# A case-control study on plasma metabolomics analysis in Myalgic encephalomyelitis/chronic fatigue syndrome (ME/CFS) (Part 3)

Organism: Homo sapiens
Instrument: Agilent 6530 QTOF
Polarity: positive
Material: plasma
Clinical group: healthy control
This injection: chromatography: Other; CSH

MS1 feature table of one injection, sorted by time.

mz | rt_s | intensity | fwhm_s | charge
992.951 | 710 | 2.2e3 | 6 | -
738.709 | 711 | 5.3e3 | 7 | 1
256.819 | 711 | 3.7e3 | 8 | -
979.935 | 711 | 3.2e3 | 7 | -
811.804 | 711 | 2.9e3 | 6 | -
159.027 | 711 | 2.6e3 | 11 | -
1004.954 | 711 | 3.9e3 | 3 | 1
523.880 | 711 | 3.4e3 | 7 | -
548.925 | 711 | 2.9e3 | 8 | -
136.065 | 711 | 2.8e3 | 15 | -
934.880 | 712 | 6.4e3 | 4 | 1
1030.970 | 712 | 4.5e3 | 4 | 1
551.924 | 712 | 3.9e3 | 6 | -
778.599 | 712 | 3.0e3 | 4 | -
1044.976 | 712 | 3.0e3 | 5 | 1
272.260 | 712 | 3.0e3 | 5 | -
960.887 | 712 | 8.8e3 | 3 | 1
986.909 | 712 | 2.6e3 | 7 | -
481.401 | 712 | 2.1e3 | 3 | -
987.912 | 713 | 3.2e3 | 5 | 1
339.325 | 713 | 2.5e3 | 3 | -
214.088 | 713 | 2.4e3 | 3 | -
426.200 | 713 | 3.5e3 | 10 | -
209.237 | 713 | 2.2e3 | 8 | -
138.126 | 714 | 4.4e3 | 16 | -
300.286 | 714 | 3.8e3 | 6 | -
548.930 | 714 | 3.4e3 | 9 | -
254.244 | 715 | 3.1e3 | 7 | -
766.585 | 715 | 2.3e3 | 9 | -
922.880 | 716 | 4.9e3 | 5 | -
390.282 | 716 | 3.2e3 | 4 | -
198.861 | 716 | 2.8e3 | 14 | -
948.885 | 716 | 2.7e3 | 5 | -
300.288 | 717 | 4.5e3 | 10 | -
453.228 | 717 | 4.4e3 | 20 | -
450.355 | 717 | 2.7e3 | 22 | -
338.232 | 717 | 2.2e3 | 4 | -
779.620 | 717 | 2.1e3 | 4 | -
559.950 | 718 | 5.4e3 | 22 | -
138.906 | 718 | 4.2e3 | 22 | -
836.814 | 718 | 3.7e3 | 4 | 1
302.144 | 718 | 3.6e3 | 19 | -
822.804 | 718 | 3.5e3 | 10 | 1
1075.911 | 718 | 3.0e3 | 5 | -
196.864 | 718 | 2.9e3 | 17 | -
283.264 | 718 | 2.9e3 | 8 | -
551.928 | 718 | 5.2e3 | 52 | -
936.892 | 718 | 4.5e3 | 14 | 1
923.882 | 718 | 2.9e3 | 12 | -
796.771 | 718 | 2.9e3 | 5 | -
249.249 | 718 | 2.8e3 | 4 | -
265.148 | 718 | 2.4e3 | 9 | -
779.600 | 718 | 2.2e3 | 5 | -
167.150 | 718 | 2.2e3 | 3 | -
664.462 | 718 | 2.2e3 | 7 | -
368.270 | 719 | 5.2e3 | 7 | -
550.626 | 719 | 3.2e3 | 38 | 1
1006.970 | 719 | 2.5e3 | 5 | 1
1032.976 | 719 | 2.8e3 | 2 | -
988.924 | 720 | 5.3e3 | 3 | 1
962.904 | 720 | 4.8e3 | 3 | 1
1058.991 | 720 | 4.2e3 | 3 | -
256.820 | 720 | 3.9e3 | 16 | -
254.824 | 720 | 3.2e3 | 22 | -
1092.928 | 720 | 2.8e3 | 6 | 1
195.222 | 720 | 2.7e3 | 3 | -
281.167 | 720 | 3.4e3 | 5 | -
772.786 | 720 | 2.8e3 | 2 | 1
922.876 | 721 | 5.2e3 | 15 | -
494.406 | 721 | 2.9e3 | 6 | -
242.225 | 721 | 5.3e3 | 21 | -
435.321 | 721 | 4.9e3 | 21 | -
578.943 | 721 | 2.6e3 | 5 | -
146.071 | 722 | 2.4e3 | 6 | -
976.921 | 722 | 2.2e3 | 2 | 1
950.906 | 722 | 4.3e3 | 6 | 1
453.233 | 722 | 3.1e3 | 9 | -
269.253 | 722 | 2.9e3 | 6 | -
393.286 | 723 | 3.6e3 | 5 | -
1281.049 | 723 | 3.1e3 | 3 | 1
370.350 | 723 | 2.9e3 | 2 | -
188.057 | 723 | 2.6e3 | 10 | -
766.572 | 723 | 2.4e3 | 5 | -
1225.927 | 723 | 2.3e3 | 11 | -
1351.121 | 723 | 2.2e3 | 2 | 1
198.181 | 723 | 2.4e3 | 9 | -
545.934 | 723 | 2.3e3 | 6 | -
1016.960 | 724 | 2.5e3 | 5 | 1
1034.996 | 724 | 2.2e3 | 6 | -
765.578 | 724 | 6.1e3 | 65 | -
853.805 | 724 | 5.2e3 | 10 | -
964.926 | 724 | 4.3e3 | 4 | 1
187.059 | 724 | 3.6e3 | 12 | -
578.936 | 724 | 2.4e3 | 12 | -
824.772 | 725 | 5.4e3 | 13 | -
300.286 | 725 | 3.6e3 | 18 | -
894.847 | 725 | 3.5e3 | 20 | 1
593.956 | 725 | 3.3e3 | 25 | -
1032.874 | 725 | 2.8e3 | 6 | 1
666.619 | 725 | 2.5e3 | 14 | -
